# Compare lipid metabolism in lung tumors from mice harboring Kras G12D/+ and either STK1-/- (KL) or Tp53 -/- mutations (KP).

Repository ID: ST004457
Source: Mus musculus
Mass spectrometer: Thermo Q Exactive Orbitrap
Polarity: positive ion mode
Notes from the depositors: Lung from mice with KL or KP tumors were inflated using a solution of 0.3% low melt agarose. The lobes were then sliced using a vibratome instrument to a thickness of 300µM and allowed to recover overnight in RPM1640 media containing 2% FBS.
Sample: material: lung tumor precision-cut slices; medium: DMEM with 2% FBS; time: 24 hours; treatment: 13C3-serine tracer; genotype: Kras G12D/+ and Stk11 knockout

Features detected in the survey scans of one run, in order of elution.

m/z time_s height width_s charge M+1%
865.726 881 7.8e5 17 - -
865.780 881 6.6e5 23 - -
622.577 881 2.0e6 6 1 49
590.559 881 7.6e5 7 - -
871.698 882 6.8e6 10 - -
1498.410 882 1.2e6 16 - -
832.728 882 1.1e6 7 - -
864.776 882 1.1e6 17 - -
550.491 883 1.4e6 28 - -
812.544 883 8.9e5 57 - -
900.731 883 8.5e5 9 - -
922.719 883 8.5e5 7 - -
936.793 883 8.4e5 20 - -
1397.950 883 5.8e5 6 - -
704.582 883 4.2e6 7 1 46
945.694 884 7.6e5 11 - -
1627.475 885 1.4e6 12 1 116
1632.431 885 9.8e5 9 1 84
934.786 885 3.7e6 20 1 59
843.684 885 2.4e6 19 - -
852.765 885 1.9e6 16 - -
754.598 885 1.2e6 5 1 50
836.770 885 7.4e5 6 - -
593.550 885 6.9e5 5 - -
785.665 885 6.1e5 6 - -
657.582 886 4.7e6 8 1 54
828.649 886 4.1e6 8 1 55
549.488 886 3.7e6 39 - -
920.711 886 3.4e6 14 - -
523.472 886 1.4e6 19 1 42
1703.501 886 8.0e5 14 - -
820.703 886 7.6e5 6 1 52
890.724 886 2.8e6 13 1 73
1023.821 886 9.5e5 21 - -
639.571 886 7.8e5 8 - -
879.764 886 7.8e5 16 - -
600.608 886 6.5e5 7 - -
821.663 887 1.8e6 14 - -
826.766 887 1.7e6 28 1 22
929.779 887 1.4e6 14 1 55
853.769 887 1.1e6 16 - -
952.761 888 6.9e5 15 - -
678.666 888 3.9e6 7 1 42
676.660 888 2.7e6 7 - -
677.663 888 2.4e6 6 - -
878.761 888 1.0e6 18 - -
785.629 888 7.0e5 8 - -
840.728 889 9.3e5 7 - -
1022.817 890 1.2e6 41 - -
685.537 890 7.5e5 6 1 62
1708.455 890 7.4e5 22 - -
958.882 890 1.9e6 30 - -
851.716 890 1.8e6 15 - -
960.875 890 7.8e5 8 1 82
855.668 890 6.7e5 10 - -
1075.914 890 6.2e5 13 1 80
786.634 890 6.0e5 13 - -
662.644 891 3.0e6 6 - -
928.743 891 2.0e6 18 - -
939.795 891 1.5e6 16 1 63
551.539 891 9.1e5 3 1 45
926.746 891 8.4e5 13 - -
954.758 891 8.1e5 15 - -
858.695 891 7.4e5 10 - -
828.684 891 7.0e5 10 1 68
841.731 891 5.9e5 5 - -
917.699 891 6.7e6 19 - -
624.592 891 4.8e6 6 1 45
998.817 891 2.1e6 18 1 81
589.555 891 1.7e6 9 - -
928.774 891 1.6e6 15 - -
866.780 891 7.4e5 20 - -
1780.463 891 7.4e5 10 - -
620.634 891 7.0e5 8 - -
994.771 892 1.3e6 18 - -
1701.491 892 8.2e5 9 1 104
966.755 892 6.5e6 46 1 76
927.741 892 3.7e6 20 - -
832.702 892 1.2e6 10 1 46
872.682 892 8.4e5 16 - -
804.684 892 8.0e5 8 1 55
521.456 892 6.4e5 19 - -
1706.447 893 7.3e5 19 1 165
995.773 893 8.7e5 16 - -
573.488 894 1.2e6 8 1 39
1423.964 894 1.2e6 7 1 86
1781.466 894 8.7e5 12 1 75
692.619 894 2.3e6 9 1 44
1440.991 894 1.7e6 7 1 79
929.745 894 6.8e5 18 - -
798.696 894 6.1e5 12 1 69
730.598 895 2.7e6 7 1 62
708.544 895 6.9e5 9 - -
1776.511 895 6.2e5 16 - -
860.676 895 5.9e6 7 1 66
871.678 895 1.5e6 17 - -
850.713 896 3.1e6 15 - -
938.792 896 2.7e6 17 - -
766.635 896 1.1e6 6 1 52
1445.946 896 7.4e5 6 1 89
852.720 896 7.3e5 14 - -
679.564 896 1.4e6 6 1 36
640.651 897 7.2e6 6 1 39
926.780 897 3.3e6 17 1 65
885.717 897 6.6e5 10 - -
638.644 897 6.7e6 6 1 66
806.687 897 1.2e6 8 1 43
623.503 897 1.2e6 15 1 57
547.472 897 9.3e5 12 1 41
639.571 897 5.9e5 7 - -
880.760 898 2.5e6 13 1 65
830.699 898 1.4e6 9 - -
879.745 898 8.7e5 18 - -
846.718 898 8.5e5 8 1 74
920.733 898 8.0e5 6 1 75
833.738 898 7.1e5 10 - -
813.637 899 1.3e6 10 1 64
798.712 899 9.3e5 19 - -
682.670 899 7.7e5 5 - -
811.682 899 7.0e5 5 1 61
885.697 899 6.0e5 4 - -
754.728 899 7.2e5 9 - -
1597.429 899 6.4e5 6 1 90
797.663 900 5.5e6 12 1 62
551.503 900 4.0e6 28 1 43
742.598 900 1.4e6 6 1 62
910.821 900 8.7e5 35 1 80
1676.400 900 6.4e5 6 - -
832.735 900 1.0e6 8 - -
796.720 900 6.6e5 9 - -
831.703 900 6.1e5 10 - -
870.741 901 4.1e6 18 1 64
706.597 901 2.3e6 6 1 50
754.691 901 1.8e6 12 1 54
1033.899 901 6.3e5 8 - -
666.666 902 6.6e5 6 - -
1552.367 902 2.1e6 8 - -
1554.377 902 9.8e5 10 - -
976.760 902 7.2e5 12 - -
612.592 903 6.0e5 16 - -
1447.301 903 1.4e6 6 - -
844.733 904 6.8e6 23 1 38
1551.363 904 2.3e6 8 - -
1529.381 904 1.7e6 6 1 142
1553.372 904 1.6e6 9 - -
947.773 904 1.1e6 17 - -
602.623 904 6.4e5 6 - -
711.700 904 6.2e5 9 - -
614.623 904 4.6e6 7 1 50
688.600 905 2.8e6 7 1 48
1478.351 905 2.7e6 9 1 74
1448.304 905 1.2e6 7 1 72
748.612 905 7.8e5 7 - -
1555.386 905 6.6e5 10 1 70
709.692 905 2.8e6 8 - -
1455.366 905 1.1e6 8 1 110
1477.347 906 2.9e6 9 - -
710.696 907 1.4e6 8 - -
1327.282 907 7.2e5 6 - -
742.634 907 6.9e5 10 - -
608.634 907 4.9e6 7 1 41
557.533 907 3.1e6 7 1 22
1480.358 907 1.2e6 9 1 35
1355.371 907 1.0e6 14 - -
717.637 908 1.5e6 18 - -
1356.370 909 6.3e5 10 - -
1350.373 910 3.0e6 11 1 131
599.504 910 2.8e6 9 1 54
716.634 910 2.7e6 18 - -
1468.011 910 2.0e6 7 - -
832.702 910 1.1e6 7 - -
718.598 910 7.9e5 8 1 33
876.729 910 2.7e6 18 - -
1449.981 910 1.7e6 7 1 84
1040.771 910 1.1e6 10 - -
1471.962 910 9.3e5 7 1 122
703.575 910 8.3e5 10 - -
1056.896 910 7.1e5 26 - -
906.719 910 7.0e5 7 - -
881.684 910 6.0e5 16 - -
658.649 911 5.4e6 7 1 53
951.749 911 9.8e5 10 1 41
950.745 911 9.6e5 14 - -
1032.896 911 8.0e5 17 - -
873.694 911 7.4e5 20 1 72
565.556 911 4.8e6 6 1 38
718.634 911 2.5e6 9 1 53
1467.007 911 2.4e6 7 - -
698.642 911 8.5e5 6 1 59
583.566 912 6.0e6 6 1 37
1469.014 912 1.0e6 7 1 42
679.670 912 7.3e5 6 - -
846.695 912 6.0e6 12 1 51
830.664 912 3.9e6 8 1 57
858.718 912 1.3e6 7 - -
620.634 913 1.1e6 7 - -
866.688 913 7.8e5 7 1 38
631.494 913 6.0e5 5 - -
983.884 914 3.6e6 35 - -
904.776 914 1.3e6 14 1 70
